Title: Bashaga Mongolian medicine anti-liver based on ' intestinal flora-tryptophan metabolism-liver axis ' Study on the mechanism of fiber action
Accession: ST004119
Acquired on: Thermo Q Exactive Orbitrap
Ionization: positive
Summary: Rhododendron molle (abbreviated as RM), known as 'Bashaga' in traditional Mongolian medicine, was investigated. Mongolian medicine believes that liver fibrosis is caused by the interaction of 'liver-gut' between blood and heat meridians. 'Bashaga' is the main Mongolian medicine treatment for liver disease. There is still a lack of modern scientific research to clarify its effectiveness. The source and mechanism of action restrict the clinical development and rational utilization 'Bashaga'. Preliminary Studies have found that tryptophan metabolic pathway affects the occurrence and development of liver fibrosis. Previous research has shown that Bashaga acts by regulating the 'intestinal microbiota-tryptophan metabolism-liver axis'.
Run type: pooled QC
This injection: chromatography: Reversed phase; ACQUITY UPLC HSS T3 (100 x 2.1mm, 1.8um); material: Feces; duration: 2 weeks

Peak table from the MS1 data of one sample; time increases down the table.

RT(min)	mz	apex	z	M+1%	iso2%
11.65	620.488	3.1e5	-	-	-
11.65	173.086	1.8e5	-	-	-
11.65	507.369	1.4e5	-	-	-
11.69	482.337	1.7e6	-	-	-
11.69	281.248	9.1e5	-	-	-
11.69	441.374	8.6e5	1	29	-
11.69	334.310	8.1e5	-	-	-
11.69	165.091	7.6e5	-	-	-
11.69	439.320	6.6e5	-	-	-
11.69	528.499	4.2e5	-	-	-
11.69	263.237	4.2e5	-	-	-
11.69	853.883	2.7e5	-	-	-
11.69	388.223	2.3e5	-	-	-
11.69	172.153	2.1e5	-	-	-
11.69	179.064	1.6e5	-	-	-
11.72	417.300	1.1e6	1	36	-
11.72	593.478	1.1e6	1	40	-
11.72	577.483	6.3e5	1	37	-
11.72	435.346	2.2e5	-	-	-
11.72	426.234	1.9e5	-	-	-
11.76	411.362	1.9e6	-	-	-
11.76	310.311	8.6e5	-	-	-
11.76	201.235	7.2e5	-	-	-
11.76	383.368	5.8e5	1	38	-
11.76	393.352	4.8e5	-	-	-
11.76	622.504	4.3e5	-	-	-
11.76	217.196	3.9e5	-	-	-
11.76	324.202	3.6e5	-	-	-
11.76	463.343	3.4e5	-	-	-
11.76	701.481	2.7e5	-	-	-
11.76	376.260	2.7e5	-	-	-
11.76	848.630	2.6e5	-	-	-
11.76	130.167	2.3e5	-	-	-
11.76	637.442	2.3e5	-	-	-
11.76	612.323	2.2e5	-	-	-
11.76	430.340	1.9e5	-	-	-
11.80	443.352	1.5e6	-	-	-
11.80	407.368	7.5e5	-	-	-
11.80	112.520	7.1e5	-	-	-
11.80	587.467	6.4e5	-	-	-
11.80	611.185	4.6e5	-	-	-
11.80	603.461	3.7e5	-	-	-
11.80	612.183	3.2e5	-	-	-
11.80	147.984	1.9e5	-	-	-
11.80	504.306	1.8e5	-	-	-
11.83	432.360	2.1e6	-	-	-
11.83	431.270	1.6e6	-	-	-
11.83	469.329	1.3e6	1	23	-
11.83	413.342	1.2e6	-	-	-
11.83	454.342	1.1e6	1	36	-
11.83	414.348	7.0e5	-	-	-
11.83	856.360	2.1e5	-	-	-
11.83	471.345	1.9e5	-	-	-
11.83	864.625	1.7e5	-	-	-
11.83	721.577	1.5e5	-	-	-
11.87	151.076	2.0e5	-	-	-
11.90	399.399	1.3e6	1	31	-
11.90	399.326	1.0e6	-	-	-
11.90	649.501	7.7e5	-	-	-
11.90	600.416	6.1e5	1	48	-
11.90	256.264	4.8e5	-	-	-
11.90	189.164	4.5e5	-	-	-
11.90	545.323	4.3e5	-	-	-
11.90	245.226	2.8e5	-	-	-
11.90	301.289	2.5e5	-	-	-
11.90	287.274	2.4e5	-	-	-
11.90	109.102	2.4e5	-	-	-
11.94	112.051	1.5e6	-	-	-
11.94	610.185	8.5e5	-	-	-
11.94	140.082	5.9e5	-	-	-
11.94	101.072	5.1e5	-	-	-
11.94	101.035	4.8e5	-	-	-
11.94	122.072	4.3e5	-	-	-
11.94	146.154	2.0e5	-	-	-
11.94	279.159	1.9e5	-	-	-
11.94	513.419	1.6e5	-	-	-
11.97	411.326	9.6e5	-	-	-
11.97	201.235	5.9e5	-	-	-
11.97	433.364	5.7e5	-	-	-
11.97	383.331	5.0e5	-	-	-
11.97	556.406	4.3e5	-	-	-
11.97	177.164	3.6e5	-	-	-
11.97	135.117	3.6e5	-	-	-
11.97	191.180	3.1e5	-	-	-
12.01	425.342	2.1e6	1	31	-
12.01	401.342	1.4e6	1	33	-
12.01	419.352	1.4e6	1	24	-
12.01	431.353	9.1e5	-	-	-
12.01	423.324	7.1e5	-	-	-
12.01	653.532	6.1e5	1	40	-
12.01	149.133	5.0e5	-	-	-
12.01	407.332	4.1e5	-	-	-
12.01	203.180	3.6e5	-	-	-
12.01	658.473	2.3e5	-	-	-
12.01	422.275	1.7e5	-	-	-
12.04	423.362	5.4e5	-	-	-
12.04	648.489	3.7e5	-	-	-
12.04	205.195	2.8e5	-	-	-
12.04	435.445	1.4e5	-	-	-
12.08	298.311	1.9e6	-	-	-
12.08	409.384	4.4e5	1	37	-
12.08	461.288	2.3e5	-	-	-
12.12	360.326	1.3e6	-	-	-
12.12	645.412	9.6e5	1	45	-
12.12	640.459	3.9e5	-	-	-
12.12	219.211	2.6e5	-	-	-
12.12	679.503	2.4e5	-	-	-
12.12	123.117	2.1e5	-	-	-
12.12	632.363	1.7e5	-	-	-
12.12	685.500	1.6e5	-	-	-
12.15	606.426	2.1e5	-	-	-
12.15	200.259	2.0e5	-	-	-
12.19	447.287	1.8e6	1	33	-
12.19	397.347	7.0e5	-	-	-
12.19	121.024	5.8e5	-	-	-
12.19	652.551	2.4e5	-	-	-
12.19	115.965	1.9e5	-	-	-
12.19	123.941	1.6e5	-	-	-
12.22	425.305	2.0e6	1	29	-
12.22	120.026	1.6e6	-	-	-
12.22	475.252	1.3e6	-	-	-
12.22	112.520	1.2e6	-	-	-
12.22	409.347	1.0e6	1	33	-
12.22	538.389	9.4e5	-	-	-
12.22	776.573	8.8e5	-	-	-
12.22	130.154	8.6e5	-	-	-
12.22	537.381	7.3e5	-	-	-
12.22	114.017	6.6e5	-	-	-
12.22	201.236	6.3e5	-	-	-
12.22	306.191	6.0e5	-	-	-
12.22	554.457	5.8e5	-	-	-
12.22	471.300	5.1e5	-	-	-
12.22	733.550	4.6e5	-	-	-
12.22	142.984	4.6e5	-	-	-
12.22	165.991	4.2e5	-	-	-
12.22	556.312	3.9e5	-	-	-
12.22	301.163	3.8e5	-	-	-
12.22	737.502	3.7e5	-	-	-
12.22	286.907	3.6e5	-	-	-
12.22	721.325	3.3e5	-	-	-
12.22	615.580	3.3e5	-	-	-
12.22	573.318	3.1e5	-	-	-
12.22	728.406	3.1e5	-	-	-
12.22	100.957	3.0e5	-	-	-
12.22	856.862	2.9e5	-	-	-
12.22	359.168	2.8e5	-	-	-
12.22	840.610	2.6e5	-	-	-
12.22	650.535	2.5e5	-	-	-
12.22	302.233	2.3e5	-	-	-
12.22	120.528	2.2e5	-	-	-
12.22	719.448	2.2e5	-	-	-
12.26	528.338	1.4e6	1	32	-
12.26	600.416	1.2e6	1	43	-
12.26	124.083	7.3e5	-	-	-
12.26	998.289	7.1e5	1	78	-
12.26	641.476	6.8e5	1	46	-
12.26	600.360	6.0e5	-	-	-
12.26	716.552	6.0e5	-	-	-
12.26	689.401	5.8e5	1	66	-
12.26	747.443	5.6e5	-	-	-
12.26	110.522	5.5e5	-	-	-
12.26	599.410	5.2e5	-	-	-
12.26	447.878	4.8e5	-	-	-
12.26	644.422	4.8e5	-	-	-
12.26	820.599	4.8e5	1	49	-
12.26	856.611	4.7e5	-	-	-
12.26	484.276	4.5e5	-	-	-
12.26	693.476	4.3e5	-	-	-
12.26	658.401	3.9e5	-	-	-
12.26	142.987	3.9e5	-	-	-
12.26	636.520	3.8e5	-	-	-
12.26	145.981	3.6e5	-	-	-
12.26	228.008	3.6e5	-	-	-
12.26	442.301	3.6e5	-	-	-
12.26	603.365	3.5e5	-	-	-
12.26	387.199	3.4e5	-	-	-
12.26	587.384	3.3e5	-	-	-
12.26	716.442	3.3e5	-	-	-
12.26	398.242	3.3e5	-	-	-
12.26	864.625	3.2e5	-	-	-
12.26	670.365	3.1e5	-	-	-
12.26	532.855	3.1e5	-	-	-
12.26	470.277	3.1e5	-	-	-
12.26	717.396	3.1e5	-	-	-
12.26	440.286	3.0e5	-	-	-
12.26	570.422	2.9e5	-	-	-
12.26	399.272	2.8e5	-	-	-
12.26	751.372	2.7e5	-	-	-
12.26	498.328	2.7e5	-	-	-
12.26	244.998	2.6e5	-	-	-
12.26	217.105	2.5e5	-	-	-
12.26	612.323	2.4e5	-	-	-
12.26	761.582	2.3e5	-	-	-
12.26	534.297	2.3e5	-	-	-
12.26	185.989	2.3e5	-	-	-
12.26	542.389	2.3e5	-	-	-
12.26	200.161	2.2e5	-	-	-
12.30	425.378	1.9e6	1	30	-
12.30	142.991	3.1e5	-	-	-
12.30	392.385	2.5e5	-	-	-
